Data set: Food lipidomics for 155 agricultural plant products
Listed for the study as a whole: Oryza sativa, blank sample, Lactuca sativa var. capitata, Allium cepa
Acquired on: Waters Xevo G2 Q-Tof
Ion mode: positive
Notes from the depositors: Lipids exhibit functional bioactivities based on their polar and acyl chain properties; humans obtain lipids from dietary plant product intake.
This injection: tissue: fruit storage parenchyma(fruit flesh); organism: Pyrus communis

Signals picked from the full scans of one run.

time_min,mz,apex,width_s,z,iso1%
6.83,715.514,4.3e2,3,-,-
6.83,207.160,4.0e2,3,-,-
6.83,199.172,4.0e2,3,-,-
6.83,279.168,3.4e2,2,-,-
6.83,712.492,2.7e2,2,-,-
6.84,190.959,6.8e2,3,-,-
6.84,183.146,4.2e2,2,-,-
6.84,906.274,3.3e2,1,-,-
6.84,427.385,3.1e2,3,-,-
6.84,139.126,2.7e2,1,-,-
6.85,167.035,3.6e2,2,-,-
6.85,907.277,4.2e2,3,-,-
6.85,700.654,2.9e2,2,-,-
6.85,114.091,2.7e2,3,-,-
6.85,689.500,2.5e2,3,-,-
6.85,871.573,4.3e2,4,-,-
6.86,710.467,5.8e2,2,-,-
6.86,784.599,4.9e2,2,-,-
6.86,909.242,4.5e2,2,-,-
6.86,690.501,3.6e2,2,-,-
6.86,660.624,3.5e2,2,-,-
6.87,782.573,4.0e2,4,-,-
6.87,759.570,3.4e2,2,-,-
6.87,1078.843,2.6e2,1,-,-
6.87,908.266,5.1e2,3,-,-
6.87,714.509,3.9e2,3,-,-
6.87,427.380,2.6e2,2,-,-
6.87,1004.837,2.6e2,2,-,-
6.88,151.124,5.3e2,3,-,-
6.88,128.105,4.2e2,2,-,-
6.88,906.255,6.0e2,3,-,-
6.88,338.345,3.7e2,2,-,-
6.88,760.589,2.3e2,3,-,-
6.89,758.573,3.8e2,2,-,-
6.89,693.449,3.1e2,3,-,-
6.89,301.211,3.7e2,5,-,-
6.89,716.519,2.5e2,4,-,-
6.89,719.466,4.7e2,3,-,-
6.89,155.115,2.3e2,3,-,-
6.90,279.163,5.2e2,2,-,-
6.90,714.519,5.2e2,3,-,-
6.90,908.251,3.5e2,2,-,-
6.90,758.557,3.1e2,3,-,-
6.90,302.223,2.8e2,2,-,-
6.91,864.635,3.9e2,2,1,59
6.91,156.140,2.7e2,3,-,-
6.91,909.266,2.4e2,1,-,-
6.92,710.478,4.1e2,2,-,-
6.92,183.149,7.1e2,5,-,-
6.93,912.782,8.2e2,2,-,-
6.93,914.766,3.5e2,3,-,-
6.93,167.038,3.4e2,2,-,-
6.93,1079.863,2.3e2,2,-,-
6.93,688.483,6.7e2,3,-,-
6.93,716.509,5.7e2,2,-,-
6.93,427.384,4.4e2,3,-,-
6.94,169.136,6.8e2,8,-,-
6.94,427.377,4.2e2,2,-,-
6.94,207.164,3.7e2,2,-,-
6.94,167.034,4.0e2,1,-,-
6.94,740.658,3.0e2,1,-,-
6.94,786.590,2.4e2,1,-,-
6.95,954.832,4.6e2,2,-,-
6.95,953.786,4.6e2,4,-,-
6.95,142.121,3.7e2,2,-,-
6.95,712.484,2.6e2,2,-,-
6.95,671.450,2.5e2,2,-,-
6.95,913.758,6.0e2,3,-,-
6.95,338.343,4.2e2,2,-,-
6.96,689.489,7.2e2,1,-,-
6.96,171.138,2.7e2,2,-,-
6.97,1467.019,5.4e2,5,-,-
6.97,846.276,2.7e2,2,-,-
6.97,694.445,3.2e2,2,-,-
6.97,690.499,2.9e2,3,-,-
6.97,191.072,2.8e2,2,-,-
6.97,573.486,3.8e2,3,-,-
6.98,782.554,7.9e2,3,-,-
6.98,710.498,3.7e2,2,-,-
6.98,784.602,3.2e2,2,-,-
6.98,301.212,2.3e2,1,-,-
6.98,912.737,6.3e2,1,-,-
6.98,149.023,6.3e2,4,-,-
6.98,338.338,5.5e2,2,-,-
6.98,714.510,5.5e2,3,-,-
6.98,171.148,4.5e2,3,-,-
6.98,155.121,3.7e2,3,-,-
6.98,199.164,2.7e2,3,-,-
6.98,111.119,2.5e2,2,-,-
6.98,712.503,2.4e2,2,-,-
6.99,848.286,7.8e2,4,-,-
6.99,111.096,5.1e2,2,-,-
6.99,171.143,4.6e2,2,-,-
6.99,167.038,4.6e2,2,-,-
6.99,392.282,4.2e2,2,-,-
6.99,758.570,3.9e2,3,-,-
6.99,693.446,3.3e2,6,-,-
6.99,151.127,3.1e2,1,-,-
6.99,688.496,5.9e2,4,-,-
6.99,128.108,4.5e2,3,-,-
7.00,714.528,4.0e2,2,-,-
7.00,137.106,5.4e2,2,-,-
7.00,850.286,2.7e2,2,-,-
7.00,279.162,5.0e2,4,-,-
7.00,849.296,3.4e2,4,-,-
7.01,149.026,7.4e2,7,-,-
7.01,871.581,2.5e2,2,-,-
7.01,183.151,4.7e2,3,-,-
7.01,188.963,3.7e2,2,-,-
7.02,722.666,7.2e2,2,-,-
7.02,207.161,2.9e2,2,-,-
7.02,784.586,2.8e2,3,-,-
7.02,710.463,5.7e2,2,-,-
7.03,427.373,5.2e2,4,-,-
7.03,111.092,3.4e2,2,-,-
7.03,139.122,3.0e2,2,-,-
7.03,151.128,2.4e2,3,-,-
7.03,761.589,5.0e2,2,-,-
7.03,128.112,3.8e2,2,-,-
7.03,338.337,3.3e2,1,-,-
7.03,428.385,2.5e2,4,-,-
7.04,714.504,5.0e2,8,1,50
7.04,712.646,3.5e2,2,-,-
7.04,149.021,3.0e2,2,-,-
7.04,129.104,3.0e2,3,-,-
7.04,710.476,6.0e2,7,-,-
7.04,114.092,3.6e2,1,-,-
7.05,722.663,6.3e2,2,1,56
7.05,688.484,4.0e2,5,-,-
7.05,183.155,4.0e2,2,-,-
7.05,786.603,2.6e2,2,-,-
7.05,575.543,2.3e2,3,-,-
7.07,169.134,7.6e2,9,-,-
7.07,690.505,3.3e2,2,-,-
7.07,710.499,3.2e2,1,-,-
7.07,279.155,5.3e2,2,-,-
7.07,519.283,3.8e2,2,-,-
7.07,782.574,3.5e2,3,-,-
7.07,760.571,2.4e2,3,-,-
7.08,758.551,2.6e2,2,-,-
7.08,149.927,5.4e2,2,-,-
7.08,758.577,4.7e2,2,-,-
7.08,139.124,3.5e2,4,-,-
7.08,1055.873,2.7e2,2,-,-
7.09,188.948,5.8e2,2,-,-
7.09,188.962,5.7e2,2,-,-
7.09,690.495,3.1e2,2,-,-
7.09,128.110,4.7e2,2,-,-
7.09,199.171,4.1e2,4,-,-
7.10,171.156,4.7e2,1,-,-
7.10,392.289,3.4e2,7,-,-
7.10,142.121,4.8e2,3,-,-
7.10,111.091,3.1e2,2,-,-
7.10,1054.847,2.3e2,2,-,-
7.10,714.529,2.3e2,3,-,-
7.10,688.503,4.7e2,5,1,42
7.11,784.559,4.5e2,2,-,-
7.11,183.146,4.2e2,4,-,-
7.11,142.128,3.0e2,5,-,-
7.11,167.037,2.8e2,3,-,-
7.11,338.341,4.4e2,2,-,-
7.11,158.156,3.6e2,3,-,-
7.11,699.598,2.7e2,3,-,-
7.12,450.355,5.5e2,4,-,-
7.12,710.474,4.2e2,2,-,-
7.13,151.126,6.3e2,3,-,-
7.13,301.214,4.2e2,2,-,-
7.13,427.376,3.7e2,3,-,-
7.13,139.121,5.6e2,1,-,-
7.13,693.453,3.6e2,1,-,-
7.13,769.670,6.5e2,3,-,-
7.13,690.499,5.8e2,1,-,-
7.13,125.106,3.8e2,5,-,-
7.13,137.108,2.8e2,4,-,-
7.13,279.165,2.7e2,3,-,-
7.14,752.616,5.3e2,1,-,-
7.14,808.687,6.2e2,2,-,-
7.14,698.597,3.5e2,5,-,-
7.14,273.264,3.3e2,3,-,-
7.15,574.545,3.7e2,3,-,-
7.15,207.161,3.3e2,4,-,-
7.15,768.662,7.9e2,4,-,-
7.15,688.483,4.9e2,4,-,-
7.16,128.107,7.1e2,2,-,-
7.16,809.688,2.8e2,3,-,-
7.16,960.819,7.1e2,7,1,79
7.16,167.035,4.9e2,6,-,-
7.17,758.577,4.3e2,2,-,-
7.17,858.537,5.4e2,4,-,-
7.17,1081.848,2.7e2,1,-,-
7.17,782.569,4.9e2,2,-,-
7.17,129.104,4.1e2,1,-,-
7.17,918.762,2.7e2,4,-,-
7.17,711.474,2.7e2,2,-,-
7.18,188.957,5.6e2,3,-,-
7.18,207.159,4.3e2,2,-,-
7.18,751.612,2.7e2,3,-,-
7.18,931.748,6.4e2,3,-,-
7.18,932.779,6.0e2,3,-,-
7.18,114.093,3.9e2,4,-,-
7.18,784.582,3.7e2,3,-,-
7.18,155.116,3.1e2,3,-,-
7.18,895.663,2.5e2,2,-,-
7.18,142.123,2.5e2,2,-,-
7.19,931.732,6.1e2,3,-,-
7.19,888.769,6.0e2,2,-,-
7.19,768.645,3.4e2,2,-,-
7.19,768.679,5.5e2,2,-,-
7.19,714.514,4.0e2,3,-,-
7.19,712.490,2.8e2,3,1,37
7.20,710.466,3.5e2,3,-,-
7.20,944.747,3.2e2,3,1,86
7.20,158.151,2.3e2,5,-,-
7.20,167.030,5.3e2,3,-,-
7.20,758.567,2.9e2,3,1,54
7.20,690.491,2.5e2,3,-,-
7.20,688.491,4.7e2,3,-,-
7.20,892.743,4.2e2,2,-,-
7.20,710.486,3.4e2,3,-,-
7.21,871.575,5.1e2,2,-,-
7.21,740.680,4.1e2,3,-,-
7.21,1081.875,3.1e2,2,-,-
7.21,960.803,6.2e2,7,-,-
7.21,171.151,6.0e2,2,-,-
7.22,915.773,4.6e2,2,-,-
7.23,392.289,2.6e2,4,-,-
7.23,760.576,2.3e2,2,-,-
7.23,891.719,6.4e2,2,-,-
7.23,914.783,5.2e2,3,-,-
7.23,427.385,4.8e2,1,-,-
7.23,183.152,4.8e2,2,-,-
7.24,726.654,3.6e2,1,-,-
7.24,139.125,3.6e2,2,-,-
7.24,188.962,5.9e2,2,-,-
7.24,1471.029,2.4e2,2,-,-
7.24,711.483,2.3e2,4,-,-
7.25,125.109,4.4e2,1,-,-
7.25,758.582,3.4e2,4,-,-
7.25,167.039,2.4e2,2,-,-
7.26,169.136,8.5e2,8,-,-
7.26,149.934,7.7e2,3,-,-
7.26,961.842,2.9e2,2,-,-
7.26,279.156,3.3e2,3,-,-
7.27,914.768,3.6e2,1,-,-
7.27,151.125,3.5e2,5,-,-
7.27,961.798,2.8e2,1,-,-
7.27,945.745,2.5e2,5,-,-
7.27,714.490,4.4e2,3,-,-
7.28,171.148,5.0e2,3,-,-
7.29,980.282,7.1e2,3,-,-
7.29,695.462,4.3e2,3,-,-
7.29,155.117,3.8e2,2,-,-
7.29,758.551,3.7e2,4,-,-
7.29,301.217,3.6e2,5,-,-
7.29,693.450,2.7e2,4,-,-
7.30,944.755,5.8e2,4,-,-
7.30,983.292,3.0e2,1,1,47
7.30,697.479,2.9e2,2,-,-
7.30,129.111,2.6e2,1,-,-
7.31,714.505,4.8e2,2,-,-
7.31,251.183,2.8e2,3,-,-
7.31,427.383,4.9e2,4,-,-
7.31,782.553,4.8e2,2,1,28
7.31,842.723,3.4e2,2,1,66
7.31,881.747,2.6e2,2,-,-
7.32,689.497,3.4e2,2,-,-
7.32,167.033,5.0e2,4,-,-
7.32,840.709,5.0e2,2,-,-
7.32,142.124,3.5e2,4,-,-
7.32,125.112,4.6e2,1,-,-
7.32,111.093,3.6e2,4,-,-
7.32,199.171,2.4e2,2,-,-
7.32,694.453,2.4e2,3,-,-
7.32,155.122,2.4e2,2,-,-
7.33,279.159,3.9e2,4,-,-
7.33,129.101,3.4e2,3,-,-
7.33,338.339,2.9e2,2,-,-
7.34,980.265,3.9e2,2,-,-
7.34,183.147,3.9e2,6,-,-
7.34,167.037,3.8e2,1,-,-
7.34,129.108,3.2e2,1,-,-
7.34,689.685,2.7e2,2,-,-
7.34,982.277,3.0e2,2,-,-
7.35,689.662,6.4e2,4,1,18
7.35,866.726,5.5e2,2,1,64
7.35,129.105,3.8e2,6,-,-
7.35,139.112,3.4e2,2,-,-
7.35,450.350,3.2e2,4,-,-
7.36,784.573,3.9e2,2,-,-
7.36,207.163,3.4e2,3,-,-
7.36,427.377,4.0e2,6,-,-
7.37,125.107,4.4e2,2,-,-
7.37,151.127,3.4e2,3,-,-
7.38,128.107,5.3e2,2,-,-
7.38,301.219,4.5e2,2,-,-
7.38,156.135,3.6e2,1,-,-
7.38,139.123,3.6e2,2,-,-
7.38,740.670,2.5e2,3,-,-
7.38,171.151,6.1e2,2,-,-
7.38,167.038,3.4e2,2,-,-
7.38,710.487,3.3e2,7,-,-
7.38,198.159,3.2e2,2,-,-
7.38,711.475,2.6e2,2,-,-
7.39,914.777,4.5e2,2,-,-
7.39,392.284,3.4e2,2,-,-
7.39,740.690,6.1e2,2,-,-
7.39,125.113,4.5e2,2,-,-
7.39,199.171,3.3e2,3,-,-
7.40,188.958,7.9e2,6,-,-
7.40,714.510,5.1e2,7,1,51
7.40,688.492,4.2e2,2,1,60
7.40,758.571,3.6e2,4,-,-
7.40,923.301,3.5e2,2,1,88
7.40,714.498,3.3e2,2,-,-
7.40,758.560,2.7e2,4,-,-
7.40,251.185,2.6e2,4,-,-
7.41,137.109,2.3e2,9,-,-
7.41,921.296,8.1e2,3,-,-
7.42,301.221,3.6e2,3,-,-
7.42,125.108,5.5e2,2,-,-
7.42,920.280,3.0e2,4,2,166
7.42,906.745,2.3e2,1,-,-
7.43,147.931,8.3e2,6,-,-
7.43,183.149,5.2e2,2,-,-
7.43,690.509,2.8e2,3,-,-
7.43,338.341,4.5e2,5,-,-
7.43,301.214,4.1e2,5,-,-
7.43,693.451,3.9e2,3,-,-
7.43,1008.815,3.5e2,1,1,84
7.44,111.094,2.8e2,7,-,-
7.44,128.109,5.3e2,4,-,-
7.44,167.034,4.5e2,7,-,-
7.44,155.119,4.4e2,3,-,-
7.44,151.122,4.4e2,3,-,-
7.45,897.694,4.6e2,4,-,-
7.45,778.692,2.8e2,1,-,-
7.45,935.774,6.5e2,5,-,-
7.45,921.765,4.2e2,3,-,-
7.45,714.497,5.8e2,2,-,-
7.45,782.559,3.3e2,2,-,-
7.46,279.155,4.9e2,1,-,-
7.46,962.786,3.4e2,3,-,-
7.46,1008.826,3.3e2,2,-,-
7.46,199.173,3.0e2,4,-,-
7.46,1023.818,2.5e2,2,-,-
7.46,1022.850,2.4e2,3,-,-
7.46,183.153,2.3e2,2,-,-
7.46,156.114,2.3e2,2,-,-
7.47,139.125,4.6e2,2,-,-
7.47,190.957,8.5e2,5,-,-
7.47,129.103,5.4e2,1,-,-
7.47,338.345,3.0e2,3,-,-
7.48,688.495,5.0e2,2,-,-
7.48,854.714,3.5e2,4,-,-
7.48,713.485,3.2e2,2,-,-
7.48,1009.840,2.3e2,2,-,-
7.49,450.353,4.5e2,1,-,-
7.49,151.126,3.9e2,3,-,-
7.49,948.761,2.3e2,2,-,-
7.50,169.128,6.7e2,2,-,-
7.50,740.675,5.1e2,3,-,-
7.50,792.676,2.8e2,2,-,-
7.50,988.856,6.7e2,1,-,-
7.50,279.161,3.4e2,2,-,-
7.50,155.119,2.8e2,2,-,-
7.51,149.024,8.2e2,3,-,-
7.51,689.493,2.9e2,4,-,-
7.51,855.715,2.8e2,1,-,-
7.51,880.740,5.5e2,3,1,64
7.51,609.612,3.4e2,2,-,-
7.52,114.089,3.9e2,2,-,-
7.52,764.637,6.2e2,2,-,-
7.52,158.153,2.5e2,2,-,-
7.53,766.692,7.2e2,1,1,12
7.53,183.150,5.4e2,4,-,-
7.53,151.123,4.2e2,3,-,-
7.53,427.373,4.1e2,1,-,-
7.53,921.776,3.6e2,2,-,-
7.53,167.037,3.3e2,4,-,-
7.53,241.208,2.7e2,2,-,-
7.53,710.485,5.1e2,2,1,56
7.54,704.633,7.1e2,4,-,-
7.54,392.272,2.8e2,2,-,-
7.54,946.787,2.6e2,2,-,-
7.54,988.842,7.4e2,3,-,-
7.54,151.118,2.8e2,3,-,-
7.55,712.496,4.5e2,2,-,-
7.55,170.152,4.2e2,2,-,-
7.55,301.222,3.6e2,1,-,-
7.55,884.765,2.8e2,4,-,-
7.55,806.704,3.3e2,2,-,-
7.55,705.639,3.2e2,4,-,-
7.55,880.713,3.1e2,2,-,-
7.55,880.750,7.4e2,3,-,-
7.55,171.150,4.5e2,5,-,-
7.55,714.518,4.5e2,5,-,-
7.55,754.680,2.6e2,3,-,-
7.55,690.496,2.4e2,3,-,-
7.56,149.936,8.2e2,2,-,-
7.56,153.133,4.7e2,2,-,-
